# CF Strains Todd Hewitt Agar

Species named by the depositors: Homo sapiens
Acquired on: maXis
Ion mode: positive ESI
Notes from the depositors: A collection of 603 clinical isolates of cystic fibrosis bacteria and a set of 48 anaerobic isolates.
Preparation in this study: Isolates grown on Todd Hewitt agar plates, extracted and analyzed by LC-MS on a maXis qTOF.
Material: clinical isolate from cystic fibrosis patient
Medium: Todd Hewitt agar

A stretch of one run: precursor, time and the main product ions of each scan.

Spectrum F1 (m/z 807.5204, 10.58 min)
132.1003: 99
333.2133: 106
374.1621: 120
394.2441: 97
462.2510: 108
472.3712: 114
477.3312: 138
519.3581: 102
522.4190: 103
705.5281: 103
747.5067: 120
804.5380: 103
805.5060: 509
807.5204: 999

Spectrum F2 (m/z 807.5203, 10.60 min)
214.1367: 86
247.1187: 85
291.1004: 90
293.0970: 95
311.1145: 132
337.1180: 105
391.2669: 85
465.3296: 88
706.5383: 97
745.4798: 115
803.5610: 109
804.5526: 89
805.5033: 233
807.5179: 999

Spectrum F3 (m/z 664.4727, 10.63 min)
130.1177: 227
234.1427: 202
396.2439: 202
419.2305: 217
440.2307: 373
508.3592: 651
509.3842: 189
510.5590: 257
551.3227: 202
552.3477: 293
661.4702: 247
662.4874: 426
662.7359: 214
664.4794: 999

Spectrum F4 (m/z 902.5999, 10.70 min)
87.0480: 438
173.1173: 537
216.1496: 430
235.1648: 415
349.2610: 653
369.2097: 530
381.2740: 469
421.2380: 430
422.8797: 591
688.1876: 438
703.4207: 484
763.5463: 537
842.5654: 661
900.5970: 999

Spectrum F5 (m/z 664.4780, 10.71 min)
87.0434: 97
232.1365: 109
278.1348: 167
380.2034: 160
440.2312: 237
492.3306: 100
506.3499: 119
510.5598: 94
549.3466: 104
552.3563: 349
553.3549: 186
661.4587: 193
662.4832: 155
664.4791: 999

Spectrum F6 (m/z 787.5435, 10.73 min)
87.0461: 104
117.1001: 102
277.1541: 118
284.1819: 134
305.1475: 112
619.2750: 112
705.5463: 233
705.6996: 111
706.5515: 114
727.5222: 537
728.5223: 114
785.5018: 175
786.0076: 119
787.5443: 999

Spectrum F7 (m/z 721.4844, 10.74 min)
88.0486: 98
193.0854: 183
257.0966: 79
267.0857: 227
285.0929: 116
286.0981: 101
577.5168: 86
578.5178: 116
583.2928: 91
610.3582: 81
662.4661: 82
662.5074: 84
719.4720: 268
721.4858: 999

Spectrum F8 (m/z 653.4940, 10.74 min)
127.0502: 158
176.0617: 102
222.0816: 144
283.0850: 110
283.2757: 99
299.3157: 151
308.1849: 102
349.2532: 106
367.1801: 117
371.2596: 116
381.6542: 108
537.5499: 110
611.4473: 99
653.4915: 999

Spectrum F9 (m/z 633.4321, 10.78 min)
121.0674: 105
221.1469: 107
307.1082: 110
359.2099: 107
385.2753: 105
403.2380: 150
409.1712: 163
409.2401: 107
521.3096: 323
522.3163: 131
630.4590: 133
630.9946: 121
631.4017: 146
633.4311: 999

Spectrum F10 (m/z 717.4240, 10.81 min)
214.1317: 319
247.0540: 736
249.0702: 910
267.0864: 438
285.0944: 697
329.2417: 327
341.1573: 315
577.5157: 999
669.3915: 425
670.4062: 927
671.4192: 344
702.4017: 974
703.4037: 315
715.4023: 315

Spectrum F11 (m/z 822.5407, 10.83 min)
87.0499: 173
283.1177: 238
283.1622: 216
323.1137: 251
344.7026: 190
452.8298: 190
561.3531: 205
760.5078: 236
761.5226: 229
818.5571: 177
819.5255: 901
819.5862: 175
820.5557: 817
822.5449: 999

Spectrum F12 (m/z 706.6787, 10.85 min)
223.1418: 75
324.2147: 75
418.3422: 108
464.3626: 89
482.3787: 189
483.3876: 81
550.5257: 98
591.5207: 92
594.5325: 563
595.5338: 176
702.6647: 135
703.6669: 348
704.6566: 114
706.6773: 999

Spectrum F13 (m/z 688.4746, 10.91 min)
80.9528: 138
159.0330: 136
233.1724: 138
245.1303: 138
433.0253: 129
464.2267: 201
526.3407: 129
533.3831: 129
533.5116: 178
576.3430: 367
577.3619: 297
579.2439: 161
686.4526: 259
688.4783: 999

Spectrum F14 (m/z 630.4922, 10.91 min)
169.0487: 443
173.1096: 160
195.0672: 222
197.0811: 322
221.0428: 509
223.0550: 219
239.0531: 288
241.0710: 547
242.0751: 219
297.1309: 339
409.1768: 381
521.3130: 999
522.3099: 224
630.4860: 202

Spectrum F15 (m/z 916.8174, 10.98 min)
132.1300: 88
213.7750: 78
226.9932: 76
360.2733: 80
369.8839: 88
509.4578: 84
585.9561: 90
617.5914: 103
624.5529: 73
748.6970: 83
855.7878: 159
910.2471: 79
914.7926: 158
916.8131: 999

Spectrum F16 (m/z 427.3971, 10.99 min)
97.1242: 146
169.0985: 113
176.1029: 138
200.1115: 155
287.0555: 160
297.1949: 131
301.2220: 111
312.3721: 133
359.2325: 122
371.2378: 127
390.2774: 120
421.7762: 129
425.4418: 129
427.3965: 999

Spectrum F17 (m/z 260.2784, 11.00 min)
133.1069: 110
146.1255: 126
147.1317: 243
148.1064: 104
175.1169: 126
175.1399: 999
177.1491: 101
184.1531: 119
187.1386: 110
188.1533: 166
189.1705: 131
190.1536: 103
203.1794: 158
260.2793: 551

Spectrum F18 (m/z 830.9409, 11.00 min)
87.0838: 121
117.1437: 72
252.2272: 66
295.2420: 64
334.3073: 74
352.3683: 65
388.4248: 63
452.7371: 66
658.7474: 62
691.7905: 70
769.9081: 86
770.8917: 75
828.9283: 195
830.9398: 999

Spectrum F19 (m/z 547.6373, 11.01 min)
155.1351: 655
159.0337: 655
227.0518: 666
248.1236: 566
263.3175: 666
294.0121: 644
375.4232: 766
384.7031: 633
392.4008: 655
399.2762: 644
465.4412: 577
545.6372: 644
545.7463: 555
547.6323: 999

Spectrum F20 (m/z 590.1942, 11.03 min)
108.1102: 132
226.9443: 141
255.2179: 154
327.2925: 143
457.1692: 134
458.4369: 130
462.0794: 126
475.4013: 136
587.4079: 132
587.5801: 211
587.6736: 999
588.5172: 180
588.6700: 675
590.1869: 152

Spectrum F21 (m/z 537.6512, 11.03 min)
118.1134: 110
184.9304: 114
223.8967: 125
262.9847: 119
268.9049: 104
274.3375: 138
281.3540: 161
282.3403: 999
283.3446: 190
299.3694: 320
371.2402: 104
496.4586: 112
497.4293: 104
499.4755: 144

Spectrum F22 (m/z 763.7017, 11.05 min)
128.0980: 88
183.1053: 91
200.1622: 96
287.2408: 85
293.2393: 84
295.2685: 81
311.3645: 85
349.2566: 81
389.3279: 96
659.6591: 98
701.5688: 151
760.6993: 111
761.6719: 155
763.6976: 999

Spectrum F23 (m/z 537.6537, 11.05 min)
119.0144: 119
199.0190: 123
256.3179: 111
275.0406: 109
282.3407: 999
283.3489: 280
299.3731: 176
311.3750: 121
319.3719: 115
423.4356: 119
424.5164: 109
487.0875: 121
494.3146: 109
537.6496: 128

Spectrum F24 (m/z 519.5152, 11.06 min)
132.1118: 125
149.0603: 217
157.1258: 150
166.1564: 143
216.1712: 164
237.1962: 213
316.0585: 161
431.8764: 130
452.4394: 134
477.4647: 130
516.4799: 217
517.4440: 161
517.5590: 132
519.5123: 999

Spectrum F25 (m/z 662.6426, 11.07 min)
249.2546: 59
278.2549: 59
357.2308: 51
365.2985: 54
421.4071: 57
438.3389: 99
467.4780: 52
477.4171: 109
510.6690: 101
550.4931: 173
659.4993: 56
659.6627: 55
660.6031: 66
662.6425: 999

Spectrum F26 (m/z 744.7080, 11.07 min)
105.0932: 139
166.1308: 147
251.1441: 141
265.2283: 143
269.1550: 214
289.2594: 139
369.2382: 195
409.3546: 155
646.5132: 165
685.6892: 157
688.6584: 220
740.6732: 185
742.6871: 211
744.7018: 999

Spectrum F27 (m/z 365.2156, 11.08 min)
166.2026: 538
167.9269: 500
183.2196: 903
191.1234: 403
200.2467: 394
212.2460: 490
256.3174: 519
257.3165: 298
259.0704: 461
312.3896: 999
324.3885: 557
349.3831: 701
363.2760: 442
365.2112: 403

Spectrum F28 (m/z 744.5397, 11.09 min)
120.0814: 85
130.9405: 68
157.1221: 82
182.0845: 68
186.1223: 65
229.0707: 65
307.2056: 74
308.1518: 66
603.5292: 71
632.4190: 102
645.3770: 65
684.5193: 147
742.5312: 108
744.5374: 999

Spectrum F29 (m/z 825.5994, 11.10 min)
260.1661: 250
283.1174: 320
284.1184: 243
332.1561: 286
334.1651: 625
352.1762: 353
486.3573: 518
718.4509: 229
770.5551: 317
821.5377: 255
822.5333: 372
822.5937: 267
823.5682: 339
825.6052: 999

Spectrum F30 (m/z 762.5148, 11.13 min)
157.1267: 279
159.1435: 268
177.1162: 256
229.0776: 252
235.1591: 519
285.0962: 279
351.7254: 252
430.2828: 275
525.0559: 279
677.4293: 354
680.4561: 268
759.4779: 268
760.4990: 354
762.5065: 999

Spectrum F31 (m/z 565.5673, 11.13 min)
176.0681: 149
177.1691: 140
282.2785: 999
283.2821: 224
299.3050: 194
309.3270: 245
310.3080: 546
311.3124: 259
312.3246: 140
327.3521: 159
481.2812: 156
563.3281: 271
563.3716: 191
563.4221: 173

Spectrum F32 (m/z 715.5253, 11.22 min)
247.2017: 132
393.2573: 134
455.1911: 199
497.2796: 211
577.5212: 261
605.2974: 318
616.9574: 140
632.4894: 146
645.5095: 132
647.4554: 150
649.4671: 348
660.3547: 330
661.3511: 223
715.5257: 999

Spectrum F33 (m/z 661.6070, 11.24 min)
208.1807: 70
236.1797: 67
249.2399: 76
297.2755: 114
334.3211: 63
477.4183: 191
489.4199: 79
546.4975: 112
549.4578: 158
550.4548: 94
601.5880: 77
658.6422: 75
659.6420: 86
661.6068: 999

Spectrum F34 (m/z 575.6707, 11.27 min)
89.0932: 135
132.1573: 137
233.2478: 169
251.2724: 190
329.1554: 141
371.3220: 351
469.5108: 141
515.6205: 340
530.3592: 133
573.6411: 163
573.6780: 186
573.7292: 181
573.7802: 155
575.6735: 999

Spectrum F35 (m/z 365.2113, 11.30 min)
85.0856: 999
143.1120: 565
162.0824: 408
183.2356: 579
184.2138: 513
184.9188: 762
225.1618: 539
250.2420: 631
305.2216: 447
306.2749: 394
326.6907: 736
349.4283: 539
356.9082: 539
363.3712: 539

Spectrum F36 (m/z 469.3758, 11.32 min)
90.9749: 685
133.0366: 813
198.9632: 825
212.2359: 639
216.1286: 685
217.9766: 639
281.1312: 651
287.1629: 801
288.0361: 709
298.9851: 743
311.0843: 709
466.5482: 674
467.2085: 999
467.3898: 662

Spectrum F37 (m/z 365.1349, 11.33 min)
90.9768: 558
107.0863: 720
125.1280: 970
171.2050: 999
178.8180: 646
183.1826: 911
215.1273: 602
229.1699: 617
245.2291: 500
293.0476: 676
306.2089: 838
317.1726: 852
363.1679: 705
363.2040: 529

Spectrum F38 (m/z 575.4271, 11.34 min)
101.0602: 233
111.0520: 279
141.0897: 230
153.0529: 375
237.1417: 223
244.0517: 214
251.1658: 329
256.8168: 217
305.1616: 388
459.5390: 237
516.4059: 309
527.3660: 233
573.3673: 477
575.4205: 999

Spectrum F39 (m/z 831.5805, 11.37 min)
117.0922: 248
162.0510: 263
233.0760: 255
272.1595: 285
288.1593: 281
295.1200: 522
464.3038: 259
718.5620: 292
768.5360: 344
770.5613: 540
828.5572: 955
828.6242: 274
829.5871: 999
831.5809: 711

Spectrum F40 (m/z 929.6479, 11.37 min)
101.0964: 177
132.1035: 122
200.1157: 129
203.1219: 122
229.1352: 140
280.1672: 138
316.1946: 151
325.2119: 122
337.8913: 135
366.2947: 125
463.9740: 120
502.3497: 125
869.6232: 212
929.6412: 999

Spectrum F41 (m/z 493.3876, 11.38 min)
223.1295: 77
269.1396: 252
381.2625: 876
382.2663: 163
383.2667: 125
493.3871: 999

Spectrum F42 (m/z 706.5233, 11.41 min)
194.1014: 141
301.2116: 124
320.1127: 135
334.1297: 153
392.2649: 158
447.3066: 143
482.2735: 231
594.4033: 236
640.4089: 143
671.3911: 153
672.4071: 126
673.3890: 154
700.5632: 137
706.5334: 999

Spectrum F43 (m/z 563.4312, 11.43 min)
118.0860: 150
226.9550: 139
282.2808: 141
310.3074: 186
310.3538: 248
322.3360: 143
355.1306: 156
449.2867: 186
451.3023: 160
535.6964: 143
551.0903: 178
561.3212: 477
561.3874: 250
563.4307: 999

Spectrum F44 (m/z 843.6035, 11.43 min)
175.1299: 150
286.1785: 113
291.1162: 106
293.1991: 129
295.1870: 109
309.1450: 133
314.1406: 117
761.5986: 204
763.6368: 106
783.5940: 230
784.5937: 117
841.5843: 113
841.6833: 106
843.6039: 999

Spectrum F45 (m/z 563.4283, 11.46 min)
176.0705: 178
205.1240: 141
226.9541: 187
282.2777: 235
299.3151: 143
309.3365: 134
310.3120: 241
311.3138: 165
359.2367: 130
451.2997: 156
453.3133: 178
515.3118: 178
561.3285: 450
563.4283: 999

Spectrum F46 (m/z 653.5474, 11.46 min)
192.1375: 223
218.1160: 154
225.0790: 83
236.1283: 146
237.1358: 137
262.1064: 186
264.1234: 999
265.1281: 131
282.1330: 138
392.2387: 83
432.2337: 88
434.2505: 144
544.3643: 166
546.3796: 118

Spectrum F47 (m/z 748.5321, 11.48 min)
83.0553: 74
251.0938: 163
558.0217: 68
619.3532: 68
636.4067: 80
666.5309: 151
667.5360: 84
688.5107: 326
689.5177: 170
690.5211: 137
744.5376: 246
745.5413: 403
746.5500: 126
748.5336: 999

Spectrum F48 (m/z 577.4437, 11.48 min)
89.0646: 178
90.9790: 197
130.1593: 359
132.1031: 202
243.8464: 174
253.1797: 185
269.1714: 190
271.1934: 326
305.1740: 227
319.0491: 166
371.1702: 244
517.4131: 302
575.4192: 227
577.4453: 999

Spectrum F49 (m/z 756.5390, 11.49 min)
105.0679: 249
118.0871: 285
264.1223: 293
271.1888: 178
295.2202: 161
322.1458: 249
371.2333: 224
473.2591: 167
534.3428: 159
592.4079: 224
717.4393: 227
753.5057: 222
753.6126: 186
756.5386: 999

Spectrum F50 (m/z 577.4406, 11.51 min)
153.0562: 241
178.2043: 188
192.1470: 165
207.1746: 293
235.1649: 210
243.0950: 165
251.1763: 172
253.1779: 467
271.1883: 236
305.1660: 176
465.3132: 198
515.4067: 210
543.5201: 193
577.4416: 999

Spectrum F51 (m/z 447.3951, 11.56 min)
90.9825: 135
111.1208: 151
145.9873: 159
158.9641: 127
228.1300: 118
277.1028: 135
310.2436: 118
334.1289: 121
379.1530: 110
399.2607: 129
400.2523: 127
407.6839: 116
445.2394: 999
445.3932: 121

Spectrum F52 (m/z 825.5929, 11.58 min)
215.0810: 139
303.2100: 162
323.0094: 137
333.2213: 135
345.2170: 306
388.2445: 316
389.2626: 192
390.2114: 171
407.2145: 139
420.8867: 139
477.3294: 192
743.6000: 135
822.6014: 173
825.5934: 999

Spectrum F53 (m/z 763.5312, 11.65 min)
86.0958: 143
118.0947: 154
175.1353: 116
177.1166: 120
221.1092: 135
229.1384: 120
242.2760: 131
255.1540: 120
283.2570: 118
335.1928: 135
693.5569: 154
759.5853: 124
761.5231: 421
763.5350: 999

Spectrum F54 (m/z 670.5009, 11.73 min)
95.0877: 145
132.1008: 141
155.0718: 139
177.0918: 295
181.0450: 141
222.1544: 135
265.2438: 220
337.2347: 168
424.0006: 147
446.2579: 245
558.3758: 258
559.3845: 262
646.4274: 152
670.4977: 999

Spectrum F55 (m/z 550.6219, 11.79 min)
166.1620: 97
184.1761: 105
225.0408: 100
242.2796: 87
298.3449: 207
350.3109: 73
370.8593: 68
385.2256: 66
465.2376: 80
466.6709: 66
547.3451: 104
547.4089: 78
548.4186: 76
550.6237: 999

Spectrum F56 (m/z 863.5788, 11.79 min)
215.1673: 116
257.0824: 129
295.1670: 129
311.1068: 136
409.2610: 118
504.2802: 120
545.8611: 114
606.3765: 109
742.9565: 109
746.5425: 125
803.5597: 114
860.5856: 194
861.5618: 455
863.5790: 999

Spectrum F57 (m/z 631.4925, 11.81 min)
369.2118: 72
418.2452: 255
418.2804: 92
418.3808: 84
467.3033: 82
474.3100: 844
475.3141: 290
530.3691: 999
531.3779: 273
532.3737: 137
586.4346: 522
586.5840: 95
587.4367: 486
588.4456: 106

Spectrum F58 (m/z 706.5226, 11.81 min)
122.0954: 139
128.0330: 137
222.1519: 181
260.1593: 220
270.2715: 147
474.3110: 421
475.3129: 163
530.3796: 367
531.3735: 338
532.3704: 151
586.4349: 655
587.4357: 220
595.4014: 215
706.5197: 999

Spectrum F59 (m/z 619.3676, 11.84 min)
90.9754: 121
117.0921: 124
148.9210: 117
163.0419: 135
176.1652: 121
265.1572: 117
317.2770: 138
445.3534: 135
474.3146: 156
573.3879: 117
616.4245: 131
617.4183: 222
617.4734: 191
619.3674: 999

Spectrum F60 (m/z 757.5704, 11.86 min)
177.1163: 118
186.1199: 118
203.1286: 131
235.0861: 122
269.9793: 134
344.2200: 131
355.0610: 191
368.6683: 118
585.3562: 120
611.4000: 122
647.0305: 129
717.1389: 147
754.4604: 134
757.5742: 999

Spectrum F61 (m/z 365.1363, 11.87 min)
158.9684: 850
159.1185: 999
162.0508: 865
163.1230: 835
183.1916: 954
185.1340: 790
222.1949: 835
243.1055: 731
308.8319: 999
339.6987: 954
349.3126: 910
350.3140: 775
363.3288: 731
365.1391: 745

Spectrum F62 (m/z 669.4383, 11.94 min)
87.0424: 140
188.1044: 201
195.0961: 149
197.0781: 159
203.1296: 181
287.1907: 191
310.7029: 154
388.9513: 140
447.3090: 154
459.1418: 147
586.4353: 215
666.5373: 240
667.4014: 269
669.4375: 999

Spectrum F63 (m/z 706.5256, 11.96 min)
161.1311: 116
184.0969: 130
185.9112: 118
229.9453: 132
362.1868: 195
418.2661: 118
482.2722: 143
500.3464: 119
594.3980: 188
595.3987: 250
669.4402: 226
704.0610: 129
704.9640: 141
706.5298: 999

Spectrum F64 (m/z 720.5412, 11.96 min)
85.0494: 158
233.1703: 208
234.1493: 154
244.1569: 145
278.1374: 160
291.1805: 156
296.2124: 150
385.1356: 143
418.2580: 152
429.2865: 244
564.4216: 195
577.5384: 160
608.4100: 218
720.5402: 999

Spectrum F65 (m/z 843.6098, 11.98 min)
86.1013: 152
112.8781: 140
115.0746: 113
117.0944: 125
175.1267: 125
312.1917: 152
340.1901: 116
475.1221: 122
498.3299: 140
524.8383: 129
722.3505: 122
744.5526: 120
841.4841: 136
843.6118: 999

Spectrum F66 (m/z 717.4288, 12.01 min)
116.1411: 164
151.1115: 201
158.9631: 187
193.1579: 148
200.1183: 233
280.1635: 161
496.2802: 159
497.2802: 999
498.2796: 281
548.3909: 171
596.9806: 155
608.4050: 166
608.4371: 148
717.4204: 309

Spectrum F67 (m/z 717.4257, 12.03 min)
193.1536: 76
313.1926: 58
441.2160: 72
452.3058: 113
497.2793: 999
497.3378: 106
498.2821: 397
499.2834: 79
548.3979: 60
564.4250: 83
566.4073: 62
608.4172: 129
714.6521: 55
717.4292: 116

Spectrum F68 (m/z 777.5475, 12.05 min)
149.1002: 59
177.1160: 59
221.0781: 134
267.0871: 331
285.0995: 256
300.1835: 65
302.2179: 65
342.1682: 59
408.7574: 76
562.9258: 61
605.4029: 83
717.5264: 59
775.5334: 315
777.5491: 999

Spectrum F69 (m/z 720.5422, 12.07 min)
216.9167: 97
278.1361: 108
324.1442: 122
372.2453: 122
392.2942: 92
452.3054: 156
457.2657: 105
496.2925: 138
497.2780: 322
548.3899: 148
549.3946: 103
608.4119: 444
609.4119: 181
720.5414: 999

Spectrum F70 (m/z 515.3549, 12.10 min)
107.0867: 110
138.9740: 110
158.9616: 110
161.0146: 112
163.0618: 134
167.9593: 124
176.0639: 189
256.2692: 185
311.1204: 108
326.8154: 114
343.1323: 122
486.5150: 104
513.3237: 138
515.3530: 999

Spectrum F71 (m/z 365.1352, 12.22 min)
90.9807: 910
91.0528: 552
124.1096: 656
133.0872: 522
162.0578: 969
175.1055: 686
226.9500: 701
312.3273: 775
321.1151: 611
324.3297: 626
337.3456: 999
338.3687: 567
350.3277: 790
363.1723: 492

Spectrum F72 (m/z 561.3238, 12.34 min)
90.9762: 147
125.0945: 165
224.8775: 154
242.9368: 135
357.1370: 147
425.1993: 170
489.2354: 135
515.3243: 202
530.3503: 147
545.0457: 135
559.2834: 138
559.3768: 999
559.5126: 847
561.3257: 577

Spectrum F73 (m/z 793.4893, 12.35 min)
87.0459: 175
148.0334: 161
159.1351: 186
203.1262: 192
216.9416: 175
314.1736: 178
429.2713: 167
509.3881: 167
618.4354: 164
707.4415: 192
789.5370: 216
790.5740: 999
791.5715: 969
793.4895: 361

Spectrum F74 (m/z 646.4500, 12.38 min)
117.0905: 897
176.1322: 704
215.1414: 647
216.1456: 715
288.9336: 658
340.9576: 681
371.2429: 693
380.2365: 704
400.2591: 817
467.3547: 670
467.8190: 999
602.0140: 681
605.1202: 681
644.5153: 658

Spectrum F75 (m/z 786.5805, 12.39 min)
123.0462: 52
158.9645: 79
214.1541: 57
226.9508: 91
239.0512: 62
241.0717: 56
530.0339: 61
577.7632: 69
618.4328: 65
673.4586: 66
674.4564: 66
782.8840: 60
784.5737: 241
786.5817: 999

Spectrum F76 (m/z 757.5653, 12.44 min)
97.0748: 98
122.0516: 86
215.1386: 95
316.2381: 85
432.2401: 88
444.0004: 84
447.3073: 82
495.2907: 93
560.1860: 99
645.4396: 111
691.5072: 241
720.0011: 88
721.5648: 91
757.5647: 999

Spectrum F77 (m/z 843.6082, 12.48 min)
123.9616: 110
137.0637: 118
186.1279: 144
206.1358: 110
215.1691: 106
255.1534: 110
296.6843: 112
466.7950: 108
629.2035: 116
656.3781: 122
674.4178: 110
758.0151: 114
783.5665: 155
843.6040: 999

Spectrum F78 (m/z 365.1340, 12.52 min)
83.0839: 645
134.0770: 885
170.8692: 999
213.0733: 619
216.1457: 683
293.1287: 619
305.1621: 809
313.1593: 835
324.3316: 721
349.1183: 746
353.9562: 619
358.7859: 569
363.2051: 607
363.4286: 557

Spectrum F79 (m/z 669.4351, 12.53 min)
88.0464: 69
175.1495: 79
213.2097: 69
241.1149: 87
243.9383: 73
312.3085: 71
319.0049: 65
331.1729: 73
341.0200: 67
405.2500: 72
465.2470: 75
533.0082: 67
658.0250: 67
669.4374: 999

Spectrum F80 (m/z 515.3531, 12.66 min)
107.9686: 158
143.0835: 153
158.9590: 156
161.0192: 143
168.8565: 163
175.0347: 136
176.0670: 277
214.2506: 185
226.9472: 175
300.0276: 168
315.0308: 158
321.8239: 151
344.3808: 165
515.3541: 999

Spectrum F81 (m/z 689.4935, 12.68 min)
226.9496: 356
241.0966: 138
258.1647: 125
467.2581: 132
535.3483: 128
577.3630: 215
578.3698: 134
579.3843: 258
591.3923: 185
677.4115: 186
685.4179: 130
686.4242: 201
687.5624: 179
689.4943: 999

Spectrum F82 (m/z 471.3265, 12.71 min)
87.0457: 138
118.0436: 117
157.0801: 143
161.0211: 176
162.9948: 127
218.9132: 117
227.2082: 141
293.9969: 145
311.2937: 129
351.3910: 155
386.1902: 148
428.3112: 127
469.3868: 230
471.3253: 999

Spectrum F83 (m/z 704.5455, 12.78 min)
190.1227: 303
226.1193: 151
286.1445: 330
304.1544: 304
322.1623: 462
323.1710: 145
350.1615: 329
434.2891: 655
435.2953: 249
462.2838: 383
546.4203: 152
574.4102: 211
592.4160: 158
704.5397: 999

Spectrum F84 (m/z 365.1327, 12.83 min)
176.0671: 605
178.1226: 999
184.8845: 923
251.1172: 605
299.1612: 802
322.1564: 818
347.1762: 605

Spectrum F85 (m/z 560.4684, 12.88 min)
90.9766: 495
95.0854: 451
205.2052: 398
217.2080: 557
237.1097: 565
258.1007: 548
413.2854: 539
457.2721: 424
515.3159: 999
517.3284: 495
521.3695: 433
521.4648: 575
525.8593: 583
557.4247: 513

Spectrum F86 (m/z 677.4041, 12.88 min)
139.0717: 132
211.0932: 132
283.1844: 161
283.2613: 135
337.1035: 132
438.2844: 207
468.3052: 149
509.4730: 171
518.3734: 152
537.3890: 193
538.3918: 568
538.4841: 152
638.0317: 137
677.4067: 999

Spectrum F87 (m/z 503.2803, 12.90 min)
119.0439: 134
209.1365: 125
216.9619: 129
241.1026: 140
283.2043: 113
403.2321: 140
431.2914: 125
457.2711: 309
458.2664: 102
459.3188: 100
501.3637: 171
501.4248: 169
501.4438: 113
503.2800: 999

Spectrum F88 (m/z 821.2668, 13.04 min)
158.0933: 80
158.1242: 48
162.0602: 46
185.0878: 49
273.1385: 55
408.1919: 47
489.2751: 48
576.5719: 45
685.3151: 999
686.3195: 425
687.3246: 118
751.4112: 64
786.3984: 47
789.3499: 47

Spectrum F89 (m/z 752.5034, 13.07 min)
87.0462: 188
90.0938: 192
496.2635: 161
551.3238: 538
554.3275: 133
607.3921: 317
608.3979: 198
609.3953: 156
610.3919: 144
663.4598: 338
664.4588: 292
685.4341: 999
686.4314: 183
687.4509: 133

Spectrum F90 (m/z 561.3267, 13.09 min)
225.1029: 139
230.9807: 110
256.2762: 89
344.8074: 85
372.1660: 108
462.2802: 95
473.2739: 112
515.3149: 240
517.3238: 87
524.8886: 89
559.3796: 999
559.4653: 143
559.5222: 240
561.3231: 784

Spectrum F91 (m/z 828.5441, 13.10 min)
120.0840: 128
124.0867: 388
147.0880: 128
162.0157: 112
163.1016: 106
166.0959: 999
167.1004: 209
243.9343: 116
369.2533: 132
495.2661: 148
663.4741: 140
685.4346: 128
686.4390: 181
688.4520: 170

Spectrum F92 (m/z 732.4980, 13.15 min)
195.0009: 207
195.0207: 63
399.1271: 63
495.2605: 74
607.4008: 118
663.4473: 136
663.4656: 158
664.4510: 73
686.4280: 199
687.2628: 62
687.4403: 999
687.5135: 108
688.4432: 569
689.4527: 170

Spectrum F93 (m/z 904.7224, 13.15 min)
174.9368: 78
203.1305: 74
226.9542: 107
240.2285: 89
241.1013: 114
241.1800: 331
242.2833: 999
243.2846: 263
243.9402: 123
244.2897: 107
607.3923: 137
608.3873: 93
663.4505: 316
664.4574: 189

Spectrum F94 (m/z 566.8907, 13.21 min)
85.0639: 68
90.9765: 146
158.9636: 555
200.9656: 67
226.9510: 999
227.9627: 60
232.9087: 67
238.1991: 65
282.1968: 62
283.2531: 59
330.2425: 60
362.9294: 60
433.0713: 67
554.3563: 65
